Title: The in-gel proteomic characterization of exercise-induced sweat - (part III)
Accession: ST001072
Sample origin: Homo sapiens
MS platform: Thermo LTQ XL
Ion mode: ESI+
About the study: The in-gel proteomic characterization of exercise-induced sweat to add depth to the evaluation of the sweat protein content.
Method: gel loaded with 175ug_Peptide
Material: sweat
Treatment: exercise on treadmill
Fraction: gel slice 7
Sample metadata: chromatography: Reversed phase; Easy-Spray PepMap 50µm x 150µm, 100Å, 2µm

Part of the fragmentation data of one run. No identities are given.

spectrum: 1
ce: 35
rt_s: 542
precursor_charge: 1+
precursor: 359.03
masses: [340.95, 326.99, 278.93, 341.93, 269.97, 269.07, 261.08, 265.03, 315.06, 288.02, 296.90, 224.26, 338.83, 343.06, 271.11, 286.95, 277.01]
heights: [1000, 98, 78, 55, 46, 46, 45, 42, 40, 39, 34, 30, 28, 24, 23, 21, 20]

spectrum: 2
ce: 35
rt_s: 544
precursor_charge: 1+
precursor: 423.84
masses: [405.75, 404.88, 329.98, 406.82, 325.22, 326.05, 329.08, 423.77, 347.94, 344.01, 309.98, 342.73, 272.00, 380.08, 294.87, 338.23, 344.81, 333.62, 285.08, 302.70, 292.59, 394.84, 369.95, 277.98, 362.06, 392.85, 388.32, 309.13, 364.55, 363.00, 322.03, 383.57, 350.64, 411.14, 402.96, 287.79]
heights: [1000, 888, 815, 663, 243, 221, 153, 152, 140, 135, 133, 126, 114, 113, 108, 107, 81, 80, 72, 71, 71, 67, 65, 65, 64, 62, 60, 57, 56, 54, 54, 45, 45, 42, 40, 40]

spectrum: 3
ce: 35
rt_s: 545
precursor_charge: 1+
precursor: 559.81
masses: [541.89, 423.91, 540.99, 465.96, 542.89, 515.84, 480.05, 518.39, 478.97, 464.96, 500.16, 444.69, 559.57, 539.91, 532.01, 445.97, 524.28, 511.81, 463.03, 462.04, 557.24, 461.16, 446.89, 513.87, 516.53, 538.72, 531.12, 498.13, 305.19, 403.81, 439.02, 485.95, 430.80, 335.93, 414.25, 390.17]
heights: [1000, 511, 484, 301, 194, 189, 188, 164, 142, 130, 125, 113, 109, 107, 104, 98, 96, 94, 90, 84, 84, 80, 77, 70, 68, 66, 65, 62, 54, 47, 47, 45, 43, 41, 40, 39]

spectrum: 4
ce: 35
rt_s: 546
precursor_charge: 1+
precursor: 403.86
masses: [387.87, 386.88, 291.89, 388.95, 306.84, 284.92, 311.84, 325.04, 309.79, 325.97, 364.84, 390.11, 361.97, 307.84, 360.91, 377.13, 290.47, 285.78, 360.03, 329.57, 317.94, 304.86, 314.99, 371.33, 373.74, 316.94, 333.95, 165.10, 341.47, 305.80, 358.90, 342.60, 323.02, 320.65, 378.41, 375.63]
heights: [1000, 544, 526, 423, 395, 347, 344, 230, 172, 128, 116, 116, 106, 73, 52, 52, 46, 45, 45, 41, 41, 38, 37, 37, 36, 35, 31, 27, 26, 26, 26, 25, 24, 23, 22, 22]

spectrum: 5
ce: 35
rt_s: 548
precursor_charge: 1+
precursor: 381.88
masses: [284.98, 364.89, 363.98, 302.97, 284.09, 365.79, 287.98, 338.13, 288.92, 164.93, 263.08, 339.20, 268.08, 268.92, 278.50, 353.06, 336.98, 335.06]
heights: [1000, 501, 321, 167, 145, 138, 94, 91, 57, 54, 40, 38, 38, 32, 27, 24, 22, 21]

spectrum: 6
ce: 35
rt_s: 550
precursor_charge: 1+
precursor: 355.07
masses: [267.05, 336.84, 285.08, 339.06, 337.90, 284.32, 311.03]
heights: [1000, 207, 131, 56, 50, 26, 23]

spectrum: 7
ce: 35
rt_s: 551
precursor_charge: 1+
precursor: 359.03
masses: [340.98, 340.22, 278.70, 327.03, 358.73, 265.00, 270.12, 315.01, 268.49, 317.63, 279.57, 260.93, 269.25, 267.09, 325.05, 284.91, 240.08, 164.96, 297.12, 325.96]
heights: [1000, 109, 83, 77, 67, 57, 54, 53, 48, 46, 43, 40, 37, 30, 28, 27, 27, 26, 25, 22]

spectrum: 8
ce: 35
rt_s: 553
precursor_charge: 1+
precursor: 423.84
masses: [405.76, 404.80, 329.95, 406.69, 344.05, 310.06, 344.86, 271.92, 423.67, 378.84, 329.03, 377.62, 382.00, 338.90, 364.09, 352.04, 309.19, 393.75, 164.98, 262.68, 380.86, 350.87, 325.95, 334.30, 382.77, 379.96, 297.25, 365.12, 205.48, 403.06, 331.71, 341.25, 289.19, 327.07, 301.98, 342.98]
heights: [1000, 605, 393, 358, 109, 103, 98, 92, 86, 77, 68, 66, 55, 50, 47, 47, 46, 42, 41, 40, 37, 37, 35, 34, 32, 32, 31, 30, 28, 27, 26, 24, 24, 23, 23, 23]

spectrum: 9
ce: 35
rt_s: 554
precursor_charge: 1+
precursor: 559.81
masses: [541.90, 540.95, 423.86, 465.91, 464.99, 542.76, 518.56, 461.81, 444.96, 445.94, 422.66, 539.05, 470.10, 479.84, 388.80, 559.51, 524.42, 442.27, 532.96, 401.90, 513.80, 463.52, 515.24, 496.74, 220.92, 411.48, 460.86, 385.93, 507.49, 509.95, 443.03, 436.05, 440.01, 478.92, 523.36, 408.29]
heights: [1000, 799, 465, 399, 390, 266, 250, 244, 233, 210, 177, 135, 127, 121, 117, 113, 102, 95, 78, 74, 74, 70, 69, 68, 68, 68, 67, 63, 60, 58, 58, 58, 58, 55, 54, 54]

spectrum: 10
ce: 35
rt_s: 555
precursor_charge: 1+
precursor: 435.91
masses: [417.85, 417.07, 342.82, 321.90, 418.77, 355.95, 340.94, 305.01, 342.14, 321.27, 337.89, 435.81, 403.84, 394.82, 392.05, 356.91, 337.07, 363.32, 307.98, 348.15, 401.91, 354.78, 405.10, 298.91, 399.70, 331.27, 374.35, 416.30, 335.31, 373.37, 300.91, 382.87, 409.38, 390.26, 340.24, 391.44]
heights: [1000, 793, 702, 692, 671, 497, 305, 304, 296, 231, 223, 206, 188, 169, 151, 135, 126, 119, 101, 98, 89, 88, 86, 80, 75, 73, 73, 71, 70, 68, 66, 64, 64, 62, 62, 61]

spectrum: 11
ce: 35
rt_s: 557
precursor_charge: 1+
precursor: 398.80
masses: [380.92, 380.00, 300.86, 383.08, 381.95, 285.05, 283.88, 384.06, 354.96, 354.00, 305.12, 278.93, 318.94, 353.20, 326.99, 337.00, 378.83, 356.09, 297.85, 336.02, 200.86, 366.78, 369.93, 398.91, 296.03, 370.97, 321.66, 318.14, 303.87, 332.94, 302.94, 311.02, 302.30, 164.80, 325.16, 316.87]
heights: [1000, 618, 553, 297, 266, 167, 162, 125, 89, 79, 76, 69, 68, 48, 47, 46, 45, 44, 43, 43, 43, 40, 40, 39, 39, 39, 37, 37, 37, 34, 34, 33, 31, 28, 28, 27]

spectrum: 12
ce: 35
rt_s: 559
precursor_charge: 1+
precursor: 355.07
masses: [267.03, 336.84, 284.92, 339.08]
heights: [1000, 160, 152, 34]

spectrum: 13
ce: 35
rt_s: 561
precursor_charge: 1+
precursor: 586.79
masses: [569.78, 492.91, 568.72, 472.81, 586.93, 450.74, 506.88, 567.82, 471.87, 502.31, 543.12, 541.96, 488.74, 429.19, 565.14, 558.85, 454.92, 509.91, 413.21, 545.71, 486.88, 466.17, 267.55, 470.12, 544.66, 434.93, 457.30, 497.12, 503.92, 515.07, 548.97, 490.32, 551.32, 499.91, 295.04, 523.68]
heights: [1000, 726, 720, 371, 301, 276, 190, 176, 160, 103, 98, 95, 94, 90, 77, 76, 73, 60, 60, 60, 52, 51, 47, 45, 43, 41, 41, 40, 38, 38, 36, 36, 34, 32, 32, 31]

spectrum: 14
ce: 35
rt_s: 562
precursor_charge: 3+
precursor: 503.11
masses: [484.89, 281.24, 485.89, 422.74, 415.18, 366.99, 280.58, 409.74, 408.78, 404.87, 423.37, 340.95, 461.89, 220.86, 388.28, 503.13, 371.98, 447.00, 476.10, 431.01, 335.18, 420.88, 291.82, 389.03, 458.74, 265.17, 406.70, 346.75, 457.94, 457.07, 237.97, 390.06, 363.03, 470.87, 352.16, 445.95]
heights: [1000, 438, 235, 160, 147, 127, 114, 108, 105, 82, 62, 62, 61, 61, 55, 53, 53, 52, 47, 46, 44, 42, 41, 39, 39, 35, 34, 33, 33, 28, 28, 27, 26, 26, 24, 23]

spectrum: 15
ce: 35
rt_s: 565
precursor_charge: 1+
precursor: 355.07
masses: [267.00, 336.92, 285.03, 339.00, 279.08]
heights: [1000, 160, 91, 72, 23]

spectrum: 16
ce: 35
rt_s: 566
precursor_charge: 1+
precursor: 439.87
masses: [423.89, 422.77, 421.98, 158.93, 326.97, 347.02, 399.87, 346.05, 343.17, 413.02, 360.89, 439.92, 340.96, 411.95, 357.03, 426.89, 367.12, 420.55, 326.03, 395.81, 323.52, 305.09, 373.38, 360.14, 191.79]
heights: [1000, 619, 423, 421, 127, 102, 81, 71, 42, 41, 39, 35, 33, 33, 32, 32, 29, 28, 26, 26, 26, 25, 24, 23, 21]

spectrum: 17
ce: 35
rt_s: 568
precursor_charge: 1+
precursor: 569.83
masses: [552.95, 553.95, 552.06, 457.02, 434.93, 476.66, 456.03, 529.71, 496.82, 526.97, 551.11, 472.20, 388.82, 473.54, 490.80, 493.62, 524.83, 488.88, 490.03, 506.83, 467.65, 285.49, 508.55, 535.98, 518.95, 528.25, 434.29, 507.87, 475.07, 348.01, 433.24, 479.77, 497.99, 474.42, 251.26, 451.36]
heights: [1000, 954, 625, 552, 320, 252, 243, 153, 145, 114, 112, 110, 102, 101, 96, 93, 91, 87, 84, 83, 72, 72, 68, 66, 62, 59, 57, 56, 55, 54, 54, 53, 47, 47, 46, 45]

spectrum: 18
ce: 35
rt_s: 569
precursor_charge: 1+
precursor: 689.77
masses: [671.85, 672.79, 597.08, 596.17, 554.82, 577.01, 673.66, 610.94, 576.15, 628.30, 618.94, 631.66, 558.87, 647.38, 613.72, 616.04, 578.96, 466.64, 645.20, 569.75, 418.75, 510.26, 592.15, 595.07, 365.32, 653.15, 603.48, 547.64, 514.92, 557.89, 654.51, 403.13, 356.56, 648.94, 512.74, 572.36]
heights: [1000, 870, 581, 380, 351, 315, 286, 273, 251, 241, 237, 209, 206, 205, 157, 137, 126, 124, 115, 112, 107, 102, 99, 98, 96, 94, 90, 87, 87, 86, 86, 86, 85, 85, 83, 81]

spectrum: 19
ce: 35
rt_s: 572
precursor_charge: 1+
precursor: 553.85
masses: [535.80, 535.04, 459.92, 438.94, 158.98, 439.86, 536.58, 476.95, 533.93, 553.92, 517.84, 409.96, 497.85, 525.82, 490.78, 459.04, 509.94, 447.14, 417.47, 492.64, 465.77, 477.74, 421.33, 433.77, 512.90, 460.95, 456.69, 509.20, 465.03, 487.36, 481.79, 519.02, 370.19, 463.21, 442.55, 480.02]
heights: [1000, 515, 480, 330, 301, 289, 217, 200, 161, 131, 126, 120, 115, 109, 109, 109, 102, 94, 94, 89, 80, 75, 63, 63, 62, 58, 58, 58, 57, 54, 53, 53, 53, 51, 49, 48]

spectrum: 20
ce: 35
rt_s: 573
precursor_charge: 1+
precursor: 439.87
masses: [423.98, 158.95, 422.05, 422.89, 346.86, 399.58, 326.98, 325.86, 439.60, 360.83, 396.94, 382.93, 356.82, 344.10, 304.04, 340.99, 305.04, 378.07, 396.10, 387.14, 409.10, 377.10, 393.13, 295.23, 381.80, 398.02, 383.88, 217.13, 345.20]
heights: [1000, 892, 821, 455, 188, 162, 147, 123, 114, 82, 73, 57, 56, 52, 50, 47, 44, 44, 38, 34, 28, 27, 25, 24, 24, 23, 22, 21, 20]

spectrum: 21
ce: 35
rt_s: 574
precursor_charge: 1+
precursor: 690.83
masses: [672.37, 596.86, 576.94, 673.14, 655.84, 553.39, 498.26, 575.32, 594.93, 554.86, 576.06, 419.02, 679.48, 673.93, 654.70, 631.14, 589.50, 594.32, 545.79, 628.44, 532.73, 615.05, 610.25, 354.49, 657.15, 546.46, 562.97, 532.04, 611.98, 645.28, 406.05, 267.00, 587.40, 592.98, 544.44, 468.92]
heights: [1000, 653, 611, 560, 242, 240, 194, 151, 150, 147, 134, 122, 120, 115, 111, 106, 104, 94, 80, 79, 74, 73, 68, 64, 64, 59, 56, 52, 52, 51, 51, 50, 49, 48, 47, 47]

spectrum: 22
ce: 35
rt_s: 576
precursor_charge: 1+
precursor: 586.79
masses: [568.90, 569.83, 568.01, 472.93, 471.87, 493.07, 451.13, 491.91, 450.42, 543.01, 566.68, 400.36, 586.65, 540.72, 490.68, 526.76, 513.79, 440.47, 522.93, 545.81, 510.68, 539.93, 355.45, 550.97, 382.96, 487.33, 456.09, 423.92, 489.40, 577.31, 524.94, 488.63, 462.03, 399.31, 584.33, 507.72]
heights: [1000, 704, 684, 316, 309, 214, 183, 155, 114, 98, 96, 96, 84, 83, 82, 75, 68, 68, 67, 67, 64, 64, 62, 55, 54, 53, 49, 47, 46, 44, 42, 40, 40, 38, 37, 35]

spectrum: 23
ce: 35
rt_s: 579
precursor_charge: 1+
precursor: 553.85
masses: [535.96, 534.96, 458.98, 439.06, 439.80, 477.94, 459.88, 467.07, 158.96, 512.14, 493.44, 481.12, 536.88, 340.23, 538.75, 517.88, 510.72, 417.95, 517.02, 481.87, 513.03, 452.46, 356.03, 494.10, 311.19, 446.84, 390.95, 466.33, 422.76, 441.11, 421.30, 416.99, 533.06, 457.45, 469.05, 504.73]
heights: [1000, 444, 407, 368, 267, 159, 143, 130, 113, 110, 106, 103, 101, 97, 95, 92, 87, 86, 77, 66, 58, 57, 57, 57, 57, 56, 49, 46, 45, 43, 42, 42, 41, 39, 37, 35]

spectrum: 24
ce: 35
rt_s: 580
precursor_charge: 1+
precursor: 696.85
masses: [560.90, 678.78, 602.83, 677.87, 696.85, 582.82, 679.64, 600.02, 581.94, 653.15, 600.96, 406.04]
heights: [1000, 94, 87, 53, 49, 49, 48, 41, 38, 25, 24, 23]

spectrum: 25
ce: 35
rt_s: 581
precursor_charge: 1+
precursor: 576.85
masses: [558.75, 557.98, 462.81, 483.00, 462.06, 440.55, 559.76, 482.29, 548.03, 576.71, 561.15, 444.06, 535.54, 533.08, 515.11, 390.88, 516.92, 355.13, 488.68, 501.84, 541.33, 481.18, 456.26, 498.16, 450.72, 512.87, 480.28, 505.21, 503.69, 415.08, 502.71, 500.02, 492.35, 528.48, 531.99, 292.77]
heights: [1000, 652, 458, 310, 306, 296, 278, 220, 192, 142, 134, 129, 110, 102, 97, 92, 89, 88, 79, 78, 73, 64, 60, 57, 55, 54, 54, 54, 53, 52, 50, 49, 49, 49, 48, 48]

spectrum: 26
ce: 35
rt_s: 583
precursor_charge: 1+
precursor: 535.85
masses: [421.99, 439.74, 517.76, 518.98, 421.25, 520.04, 516.59, 440.76, 535.76, 521.22, 488.72, 399.86, 399.05, 173.35, 491.81, 441.82, 504.73, 435.28, 453.08, 457.84, 505.98, 462.30, 509.57, 312.26, 419.58, 499.36]
heights: [1000, 638, 328, 266, 243, 139, 112, 71, 57, 57, 53, 40, 35, 34, 33, 31, 30, 28, 27, 24, 23, 21, 21, 21, 21, 20]

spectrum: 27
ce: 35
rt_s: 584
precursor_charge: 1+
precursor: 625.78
masses: [607.71, 488.99, 606.74, 530.99, 511.95, 490.01, 510.63, 625.58, 532.03, 583.76, 550.80, 581.53, 536.95, 579.83, 608.88, 530.00, 466.21, 549.25, 567.34, 399.11, 528.94, 535.34, 499.81, 507.29, 584.78, 494.27, 430.81, 471.41, 598.44, 545.38, 344.13, 493.18, 282.12, 605.34, 589.18, 563.03]
heights: [1000, 468, 346, 263, 182, 133, 123, 121, 119, 107, 106, 103, 91, 89, 83, 83, 82, 79, 79, 63, 60, 60, 60, 58, 55, 55, 51, 51, 50, 47, 46, 45, 45, 43, 42, 37]

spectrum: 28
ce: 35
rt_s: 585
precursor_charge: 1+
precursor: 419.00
masses: [401.06, 324.86, 403.07, 304.88, 328.93, 330.02, 402.29, 347.06, 398.91, 374.85, 306.92, 372.98]
heights: [1000, 180, 167, 107, 37, 33, 32, 32, 32, 28, 23, 22]

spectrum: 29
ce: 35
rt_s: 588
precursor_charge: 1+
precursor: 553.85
masses: [535.97, 535.03, 458.89, 536.65, 440.03, 457.66, 159.01, 417.00, 439.34, 418.18, 472.34, 508.33, 459.95, 478.82, 486.11, 553.87, 452.90, 395.83, 382.09, 320.10, 441.18, 510.91, 482.83, 334.32, 465.08, 519.32, 477.36, 491.08, 396.78, 509.22, 463.43, 490.41, 369.01, 506.69, 325.10, 405.22]
heights: [1000, 665, 255, 251, 193, 187, 169, 168, 163, 161, 122, 91, 89, 88, 76, 73, 72, 67, 64, 58, 57, 56, 54, 51, 49, 48, 48, 47, 47, 42, 40, 39, 39, 39, 37, 36]

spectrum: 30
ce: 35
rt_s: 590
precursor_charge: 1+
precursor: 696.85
masses: [560.80, 678.73, 679.54, 602.97, 582.90, 582.10, 697.06, 648.65, 650.94, 649.94, 621.23]
heights: [1000, 296, 122, 98, 89, 45, 42, 37, 22, 21, 20]

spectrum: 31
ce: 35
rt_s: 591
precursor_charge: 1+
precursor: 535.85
masses: [421.91, 439.78, 519.03, 517.86, 517.04, 421.10, 520.08, 442.01, 441.20, 490.81, 477.52, 489.78, 535.74, 491.95, 399.02, 446.18, 520.97, 464.10]
heights: [1000, 423, 258, 232, 135, 122, 118, 46, 44, 34, 30, 27, 27, 26, 25, 22, 20, 20]

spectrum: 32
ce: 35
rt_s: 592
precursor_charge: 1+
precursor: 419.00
masses: [400.97, 324.87, 403.00, 304.87, 401.92, 418.67, 343.15, 283.13, 329.99, 386.54]
heights: [1000, 254, 204, 96, 77, 56, 32, 24, 22, 21]

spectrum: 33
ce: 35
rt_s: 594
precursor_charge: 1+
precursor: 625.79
masses: [607.84, 488.91, 510.85, 511.97, 606.95, 608.68, 530.78, 531.99, 536.75, 549.50, 581.95, 583.16, 578.61, 545.01, 528.12, 447.12, 294.88, 529.74, 568.48, 481.71, 589.12, 513.50, 485.51, 318.90, 580.21, 354.36, 493.73, 533.50, 438.16, 589.74, 336.12, 497.14, 626.07, 563.00, 343.04, 455.64]
heights: [1000, 843, 821, 538, 530, 467, 392, 391, 274, 210, 166, 143, 131, 124, 124, 124, 120, 117, 100, 93, 86, 86, 81, 78, 73, 70, 67, 62, 59, 56, 54, 54, 52, 52, 50, 49]

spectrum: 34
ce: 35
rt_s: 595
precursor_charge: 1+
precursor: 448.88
masses: [430.71, 334.91, 355.09, 431.37, 280.94, 448.51, 354.07, 428.30, 429.11, 158.91, 385.23, 407.99, 176.83, 388.53, 312.96, 378.31, 331.29, 333.04, 407.00, 225.04, 262.79, 405.66, 220.95, 359.37, 374.08, 404.80, 349.21, 164.96, 434.86, 251.42, 205.01, 346.43, 353.17, 282.95, 404.16, 372.46]
heights: [1000, 599, 471, 407, 382, 345, 219, 189, 181, 159, 153, 138, 120, 114, 102, 82, 70, 63, 63, 53, 52, 50, 50, 50, 48, 48, 47, 46, 42, 42, 39, 39, 38, 35, 34, 34]

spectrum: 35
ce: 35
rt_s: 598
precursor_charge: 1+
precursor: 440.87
masses: [158.96, 422.86, 421.85, 423.91, 347.15, 440.87, 325.98, 399.87, 399.18, 395.50, 397.45, 326.85, 366.91, 315.18, 396.46, 345.85, 344.80, 305.25, 377.94, 304.01, 410.21, 413.35, 382.09, 281.81, 222.86]
heights: [1000, 599, 549, 283, 154, 96, 88, 83, 55, 54, 44, 40, 33, 33, 33, 32, 32, 31, 28, 27, 26, 24, 24, 22, 21]

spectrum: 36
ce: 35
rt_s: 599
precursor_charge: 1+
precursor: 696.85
masses: [560.94, 678.69, 559.80, 679.78, 582.86, 602.72, 600.59, 696.99, 609.02, 655.96, 687.29, 688.92]
heights: [1000, 152, 94, 82, 73, 35, 27, 25, 24, 23, 23, 22]

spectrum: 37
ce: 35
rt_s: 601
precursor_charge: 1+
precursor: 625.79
masses: [607.86, 606.69, 510.86, 488.67, 608.92, 530.64, 531.81, 511.91, 536.85, 489.83, 460.21, 537.96, 616.25, 550.90, 548.99, 336.26, 424.71, 553.65, 353.32, 529.37, 564.35, 581.17, 216.11, 343.73, 445.69, 579.85, 436.20, 382.11, 477.65, 528.29, 569.95, 321.02, 604.68, 411.44, 590.25, 563.13]
heights: [1000, 513, 492, 368, 288, 250, 234, 197, 185, 185, 164, 164, 135, 103, 94, 75, 71, 70, 55, 55, 54, 53, 52, 50, 50, 49, 49, 47, 47, 45, 45, 44, 43, 42, 41, 40]

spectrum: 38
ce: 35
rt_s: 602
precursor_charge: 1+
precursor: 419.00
masses: [400.85, 403.04, 325.00, 304.96, 329.10, 419.03, 401.94, 387.07, 329.96, 342.40, 331.07, 395.88]
heights: [1000, 152, 126, 103, 73, 64, 61, 50, 45, 33, 27, 22]

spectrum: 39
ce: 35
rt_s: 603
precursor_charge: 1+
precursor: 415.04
masses: [326.94, 396.79, 398.99, 397.81, 344.74, 300.78, 321.03, 370.82, 414.86]
heights: [1000, 301, 107, 83, 71, 70, 57, 28, 21]

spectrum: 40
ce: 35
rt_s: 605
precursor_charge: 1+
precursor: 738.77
masses: [720.68, 601.97, 644.75, 624.13, 624.91, 719.81, 721.80, 642.79, 603.10, 697.82, 707.15, 680.83, 694.37, 662.63, 493.36, 661.62, 609.36, 375.10, 594.40, 397.81, 666.11, 715.33, 507.42, 702.90, 320.85, 724.08, 653.86, 651.00, 566.32, 582.28, 643.92, 706.48, 657.70, 695.31, 696.41, 454.94]
heights: [1000, 626, 548, 404, 386, 369, 286, 267, 234, 182, 159, 153, 116, 111, 101, 96, 95, 93, 88, 88, 88, 79, 73, 73, 70, 67, 64, 64, 63, 55, 55, 55, 53, 52, 52, 52]
